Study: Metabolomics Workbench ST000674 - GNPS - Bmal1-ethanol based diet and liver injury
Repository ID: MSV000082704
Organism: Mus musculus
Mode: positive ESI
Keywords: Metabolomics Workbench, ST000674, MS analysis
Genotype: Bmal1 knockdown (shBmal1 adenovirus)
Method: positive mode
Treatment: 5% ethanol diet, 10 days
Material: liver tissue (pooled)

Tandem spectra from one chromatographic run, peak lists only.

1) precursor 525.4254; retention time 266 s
59.064/30 86.101/6 88.117/4 89.117/8 104.102/2 104.115/11 125.000/2 184.072/50 185.075/9 420.365/41 480.371/14 507.347/42 525.424/100

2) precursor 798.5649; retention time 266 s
149.023/1 184.073/12 279.159/1 391.285/6 393.299/1 615.474/1 615.493/2 639.485/4 639.516/2 657.494/1 657.519/1 738.479/1 739.469/3 762.516/2 780.508/4 780.550/14 798.559/100

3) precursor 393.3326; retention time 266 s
57.075/4 71.090/6 79.054/3 113.133/4 121.031/5 122.037/4 137.094/15 149.023/100 150.028/88 151.029/59 167.035/12 168.038/11 169.039/13 263.162/7 280.165/3 281.161/4 335.212/5 393.332/89

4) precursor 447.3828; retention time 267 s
85.100/2 111.022/2 135.112/2 137.100/3 165.089/4 167.075/3 169.084/4 177.092/16 193.118/3 205.160/2 373.319/5 387.359/13 401.374/9 411.360/5 429.247/4 429.270/2 429.378/73 447.382/100

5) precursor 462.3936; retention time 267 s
149.134/2 151.076/3 164.985/4 179.001/11 203.107/5 247.065/9 261.075/4 329.144/3 371.327/2 409.387/5 426.360/3 427.249/100 427.354/6 427.390/3 444.382/52 445.261/4 445.366/4 462.394/31

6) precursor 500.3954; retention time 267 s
163.146/7 223.171/11 289.286/7 307.300/15 359.334/7 363.325/31 379.358/86 381.343/10 389.343/9 405.329/18 407.341/16 407.369/9 423.354/14 431.342/9 449.341/9 449.368/27 465.285/11 500.394/100

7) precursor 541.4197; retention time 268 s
59.062/18 101.063/1 224.065/2 379.354/1 541.415/100

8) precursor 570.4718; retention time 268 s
59.060/1 88.114/55 103.037/2 133.080/5 177.110/1 367.181/2 367.209/5 385.203/31 535.149/3 553.404/8 570.474/100

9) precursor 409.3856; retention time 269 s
71.086/3 79.056/3 113.134/5 121.097/6 149.023/100 150.027/51 163.145/4 167.033/19 168.036/8 187.150/6 261.149/3 262.156/6 279.154/5 280.154/3 280.167/10 374.313/5 392.289/92 409.383/76

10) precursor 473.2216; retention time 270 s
147.021/12 147.117/4 165.031/5 210.993/3 229.002/5 305.035/5 361.098/12 417.159/100 473.221/47

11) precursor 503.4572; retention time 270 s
59.064/9 59.067/6 113.071/5 201.051/5 323.216/21 443.284/7 467.347/4 485.360/100 486.320/7 486.342/14

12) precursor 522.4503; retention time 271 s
59.067/8 71.088/6 88.113/59 104.107/21 132.140/46 165.090/17 184.072/72 372.969/13 427.354/28 428.366/34 435.365/7 445.362/53 487.381/100 489.385/7 489.417/46 504.352/19 504.386/52 504.412/17

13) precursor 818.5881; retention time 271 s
184.074/11 219.174/1 235.171/1 337.266/1 481.232/1 635.467/3 659.531/1 678.472/1 759.458/2 760.587/1 775.456/1 782.543/1 782.580/1 800.489/1 800.546/3 800.585/8 818.589/100

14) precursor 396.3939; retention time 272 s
59.063/43 88.113/100 336.193/10 337.300/3 337.313/12 338.340/3 396.392/72

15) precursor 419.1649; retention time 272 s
57.073/4 71.088/3 149.023/7 159.081/2 223.046/3 224.054/2 225.052/2 229.009/7 273.211/6 275.166/3 281.116/3 293.177/4 305.030/4 307.038/5 337.184/12 362.100/5 363.096/9 419.168/100

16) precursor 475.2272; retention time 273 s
147.019/7 148.122/3 165.032/2 210.991/3 223.053/3 229.001/3 279.119/6 305.036/5 306.039/3 307.039/4 335.177/11 361.097/7 362.093/5 363.104/10 417.162/16 418.161/32 419.164/100 475.229/68

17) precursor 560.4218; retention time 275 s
88.114/29 560.420/100

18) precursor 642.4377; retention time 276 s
119.087/4 239.238/11 336.180/3 385.294/20 453.362/3 456.121/4 487.343/13 505.353/31 511.184/4 512.191/10 513.196/12 567.249/3 568.252/5 569.257/11 624.312/4 625.320/100 625.408/37 642.435/38

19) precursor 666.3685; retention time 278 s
335.177/2 433.153/3 453.121/3 509.184/12 565.247/9 621.309/100 666.367/85

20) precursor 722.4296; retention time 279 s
102.129/22 433.153/2 509.185/7 565.247/6 621.309/100 722.424/90

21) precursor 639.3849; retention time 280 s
215.143/2 223.051/6 224.055/4 271.206/5 272.209/6 279.114/7 280.118/6 335.177/8 336.181/10 453.122/6 454.127/23 509.184/18 510.187/28 565.247/10 566.250/39 621.311/5 622.311/100 623.951/2

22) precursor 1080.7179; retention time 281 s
407.366/2 425.379/8 443.390/8 460.414/34 509.186/5 565.249/7 621.309/100 622.311/4 623.326/3 638.338/26 1080.715/34

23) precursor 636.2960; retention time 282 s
184.073/6 229.164/4 237.232/4 321.181/4 323.176/6 337.158/12 337.287/5 339.289/16 341.305/4 509.176/12 556.444/3 565.254/8 601.462/11 618.174/14 619.170/9 619.295/100 621.303/51 621.335/21

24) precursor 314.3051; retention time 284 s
69.072/5 81.072/4 83.087/3 93.072/3 95.087/5 97.103/4 107.087/3 121.101/9 123.118/3 135.117/11 149.133/8 163.148/5 177.164/4 191.178/5 247.243/39 265.253/54 297.280/96 314.308/100

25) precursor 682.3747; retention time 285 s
279.116/3 335.178/3 336.180/3 453.124/3 454.128/5 509.184/9 510.188/21 565.247/5 566.248/21 621.306/10 622.313/100 682.374/17

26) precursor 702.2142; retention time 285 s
207.031/3 223.064/13 266.997/12 281.051/17 297.081/9 315.092/2 341.017/27 355.069/52 371.101/49 429.087/39 445.118/36 503.112/2 519.139/2 643.293/7 644.294/21 667.171/11 685.191/2 702.210/100

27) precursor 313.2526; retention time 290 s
65.046/2 91.056/86 117.070/4 121.027/3 145.103/4 149.023/100 159.081/3 197.127/3 205.087/36 212.136/2 237.152/3 239.061/3 239.075/9 295.239/17 296.144/3 313.255/58

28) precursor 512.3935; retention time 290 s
125.060/8 327.202/16 335.331/6 373.351/5 375.326/24 379.357/7 381.336/5 389.344/9 391.360/20 407.352/44 409.333/6 417.339/15 419.353/18 421.369/9 435.347/56 449.364/14 495.368/24 512.400/100

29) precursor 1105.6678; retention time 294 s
485.358/23 643.290/100 1105.661/79

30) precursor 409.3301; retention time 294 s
71.089/6 149.023/44 150.026/23 151.076/8 165.091/11 167.037/9 177.091/6 179.111/7 195.104/6 205.121/7 247.174/7 265.181/5 279.198/10 307.225/9 321.249/7 335.258/6 392.286/36 409.333/100

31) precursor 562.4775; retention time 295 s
59.065/1 83.089/4 88.111/1 88.117/2 100.112/42 165.090/1 445.361/2 502.318/2 502.383/5 517.419/3 544.475/1 562.486/100

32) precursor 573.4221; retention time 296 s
149.075/8 261.121/2 299.205/4 366.336/23 443.365/100 555.420/58 573.419/91

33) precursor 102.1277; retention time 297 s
58.068/8 60.048/70 60.084/19 72.086/1 74.099/7 102.130/100

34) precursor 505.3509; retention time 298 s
320.134/5 359.290/2 376.208/7 385.337/2 399.348/2 403.323/4 429.391/7 432.279/1 445.331/16 445.364/7 445.396/1 447.305/4 447.395/7 463.338/38 463.367/6 463.394/2 488.348/3 505.356/100

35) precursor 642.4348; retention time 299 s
105.070/10 297.210/3 351.248/3 385.272/29 467.361/7 505.348/5 505.382/2 507.402/5 589.484/4 601.452/2 607.442/3 625.406/100 642.440/61

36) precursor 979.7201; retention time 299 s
431.309/5 485.359/24 517.349/100 979.719/30

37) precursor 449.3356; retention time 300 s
59.063/50 165.090/2 408.364/3 429.393/3 431.396/9 449.341/100

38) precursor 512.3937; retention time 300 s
125.060/13 141.056/12 327.198/41 335.330/26 373.341/20 375.325/48 379.354/24 381.330/11 389.341/23 391.358/34 399.330/14 407.352/89 417.336/29 421.364/24 435.348/100 449.363/39 477.355/10 495.374/58

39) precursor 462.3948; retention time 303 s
81.071/7 136.122/7 138.094/8 143.110/9 165.090/24 177.087/11 177.176/12 189.170/13 191.175/9 341.023/12 341.315/16 371.323/7 399.362/7 420.359/27 427.355/100 427.386/57 444.379/53 445.393/39

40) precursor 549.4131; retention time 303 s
59.060/1 119.092/2 135.115/2 165.087/1 211.134/2 267.205/4 337.283/2 338.276/4 339.292/7 433.158/2 437.155/3 437.183/4 467.357/2 467.387/3 486.408/3 489.242/5 493.243/2 549.407/100

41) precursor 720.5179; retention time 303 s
100.112/5 184.073/17 219.173/11 220.178/8 391.280/2 497.289/1 579.529/3 594.458/3 616.164/3 616.176/4 617.197/3 621.334/3 632.395/1 647.359/4 674.226/3 702.468/1 703.446/23 720.513/100

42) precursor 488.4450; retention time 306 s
57.076/4 81.068/3 109.102/4 125.094/6 127.116/5 143.105/7 165.094/7 178.092/3 327.253/93 417.165/12 418.161/29 425.374/22 428.377/4 430.383/4 471.333/5 471.359/5 471.395/4 488.449/100

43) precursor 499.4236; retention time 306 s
59.063/69 60.083/4 373.962/100 439.339/42 439.365/25 464.395/37 464.421/15 482.210/16 482.375/5 482.418/47

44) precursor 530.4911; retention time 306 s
88.114/100 145.108/4 156.137/5 247.104/5 431.372/12 470.375/13 513.363/10 513.397/22 530.496/53

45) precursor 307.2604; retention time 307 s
102.089/3 107.079/2 188.093/5 220.151/4 224.095/4 248.150/8 307.256/100

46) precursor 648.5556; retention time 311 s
147.116/3 173.130/3 199.146/3 213.166/4 319.240/5 337.251/16 345.294/3 355.264/78 373.273/85 391.284/100 445.366/4 507.444/5 613.445/8 613.521/6 630.477/3 631.461/14 631.514/19 648.547/49

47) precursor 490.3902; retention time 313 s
100.113/24 165.094/31 179.107/8 191.104/5 205.119/8 205.133/5 233.152/6 267.149/6 361.191/9 427.359/7 429.368/100 430.384/5 441.389/3 472.324/3

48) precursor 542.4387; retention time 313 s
222.990/8 225.008/47 235.026/17 241.008/7 253.035/15 307.294/11 325.307/17 339.286/8 339.300/9 367.355/36 477.284/7 495.295/10 507.336/100 507.370/7 507.403/8 524.361/13 525.355/15 542.440/37

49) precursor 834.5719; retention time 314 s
293.226/4 311.238/8 313.275/47 385.273/9 489.306/6 561.306/4 623.506/5 641.516/17 649.519/64 817.544/2 834.563/100

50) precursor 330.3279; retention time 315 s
69.072/4 91.055/30 95.086/4 136.120/6 149.023/42 150.135/4 151.140/4 205.085/17 247.241/6 248.246/5 249.247/17 265.250/5 266.258/5 267.258/25 312.298/7 313.144/37 313.301/100 330.326/30

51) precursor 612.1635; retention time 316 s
207.031/15 223.063/23 266.998/14 281.050/100 297.084/59 299.063/9 311.286/4 328.316/7 355.067/82 371.101/11 373.082/5 415.037/8 457.011/3 487.065/4 505.091/4 577.535/3 595.135/35 612.162/79

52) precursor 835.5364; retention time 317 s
184.073/3 311.233/3 312.239/3 313.273/17 314.276/12 385.270/3 386.275/4 490.310/2 624.503/3 642.518/9 649.517/19 650.520/100 818.531/6

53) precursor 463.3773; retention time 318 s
139.079/13 151.079/6 159.109/7 165.095/11 167.081/17 177.093/16 307.291/11 399.369/10 403.357/37 404.377/10 418.371/12 421.358/7 427.354/32 427.372/11 428.361/20 428.387/26 445.371/100 446.368/28

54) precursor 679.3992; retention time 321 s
59.063/14 184.074/10 536.480/2 560.146/2 560.171/3 617.175/6 617.202/3 618.180/20 618.216/3 619.185/100 621.349/12

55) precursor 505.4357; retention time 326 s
59.064/44 113.073/1 135.081/1 165.088/1 427.360/4 428.361/3 429.376/4 445.393/3 447.381/4 505.429/100

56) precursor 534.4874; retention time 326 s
88.078/9 88.113/100 165.094/3 363.173/2 397.042/7 439.115/6 439.134/6 447.382/3 475.292/2 517.253/10 517.343/9 534.484/52

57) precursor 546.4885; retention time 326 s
55.058/2 83.088/4 100.113/68 165.087/2 184.070/2 429.375/2 432.385/1 447.388/3 528.340/2 546.486/100

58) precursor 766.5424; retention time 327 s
184.073/7 313.273/16 337.280/3 339.290/16 341.306/3 493.389/2 577.504/16 623.502/100 625.513/11 731.520/4 748.545/3 749.512/22 749.555/3 766.535/82

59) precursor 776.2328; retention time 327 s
147.066/1 207.032/2 221.084/1 223.062/7 266.999/7 281.050/18 297.081/7 341.017/18 355.070/45 371.101/45 389.109/3 415.034/3 429.087/24 445.119/24 503.108/16 519.138/6 741.195/17 776.230/100

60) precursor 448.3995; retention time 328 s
149.021/3 163.107/3 164.083/2 164.112/2 165.090/23 166.094/17 167.097/4 205.122/3 412.359/4 430.376/100 431.386/8

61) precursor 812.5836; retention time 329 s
184.074/4 263.232/1 265.251/1 337.274/16 339.289/17 341.298/1 513.304/3 515.327/1 601.517/35 619.530/14 625.521/3 626.525/7 627.525/24 753.453/1 754.536/9 777.528/1 795.542/1 812.589/100

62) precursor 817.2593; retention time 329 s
59.063/9 179.109/5 219.172/7 339.290/9 340.292/3 363.288/8 364.290/8 625.535/5 627.531/5 628.527/9 641.525/13 674.511/16 688.394/4 782.535/7 799.576/6 800.520/10 800.555/6 817.254/100

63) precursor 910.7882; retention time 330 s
165.089/4 429.371/100 430.375/6 431.378/3 444.383/3 446.375/6 447.349/15 447.380/3 447.401/6 462.388/3 463.377/3 463.393/7 464.352/3 464.389/7 464.431/6 852.542/3 893.724/3 893.769/7

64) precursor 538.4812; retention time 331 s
88.113/50 151.075/3 165.092/4 177.091/4 179.107/2 251.164/2 265.181/2 279.196/3 293.213/3 307.225/3 321.244/4 335.257/2 373.306/4 391.320/7 409.332/14 451.378/54 503.418/2 538.483/100

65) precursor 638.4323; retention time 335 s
88.114/13 223.051/5 271.205/3 279.112/5 335.178/3 453.120/6 509.184/23 565.249/17 621.309/100 621.504/2 638.435/63

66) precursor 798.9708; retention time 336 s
184.073/100 185.076/3 327.290/12 460.256/4 522.351/4 600.508/5 613.516/82 614.497/5 614.515/15 614.543/9 615.484/5 623.486/5 624.502/3 739.489/7 763.476/4 780.561/8 781.553/5 796.020/7

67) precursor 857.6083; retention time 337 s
74.099/20 184.073/10 185.074/8 262.054/13 393.289/7 577.519/12 578.524/49 579.534/90 580.528/100 672.522/13 756.534/8 774.557/15 782.565/6 799.536/12 799.582/24 825.565/6 839.627/6 840.556/41

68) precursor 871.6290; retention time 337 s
88.075/6 88.114/24 184.073/2 604.535/3 611.539/100 741.589/6 754.535/6 811.466/3 836.559/2 853.540/7 853.615/2 854.609/5

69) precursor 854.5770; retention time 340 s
184.073/9 391.285/2 577.519/100 837.548/12 854.569/71

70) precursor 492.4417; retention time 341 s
102.126/8 149.100/4 163.109/3 165.090/17 167.099/3 177.094/4 191.105/6 251.046/12 307.099/7 363.165/26 383.379/14 401.346/5 419.231/31 429.377/85 475.282/7 475.301/17 475.314/5 492.437/100

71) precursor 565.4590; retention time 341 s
59.064/12 69.074/1 119.087/2 155.084/2 191.109/3 267.210/14 285.215/8 285.231/2 429.370/19 429.388/4 489.396/44 489.433/1 505.445/3 547.418/3 547.445/12 565.459/100

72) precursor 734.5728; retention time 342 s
184.074/29 185.077/7 186.077/5 197.080/5 282.281/8 300.289/4 518.489/4 536.499/8 554.514/43 557.163/4 572.523/100 593.452/4 593.492/3 616.176/34 674.218/5 716.564/5 717.427/6 717.497/5

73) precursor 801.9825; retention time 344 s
184.074/35 185.076/4 203.144/4 219.174/100 220.178/6 619.473/4 730.533/4 731.543/5 743.461/2 780.549/6 781.557/6 782.574/2 784.523/9 785.535/3

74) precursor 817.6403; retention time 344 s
179.109/4 184.074/36 219.175/23 470.229/4 526.291/4 576.266/3 600.509/9 628.538/16 632.337/5 688.395/9 730.533/100 744.464/4 759.571/11 762.513/2 782.557/3 800.519/3 800.567/4 817.641/69
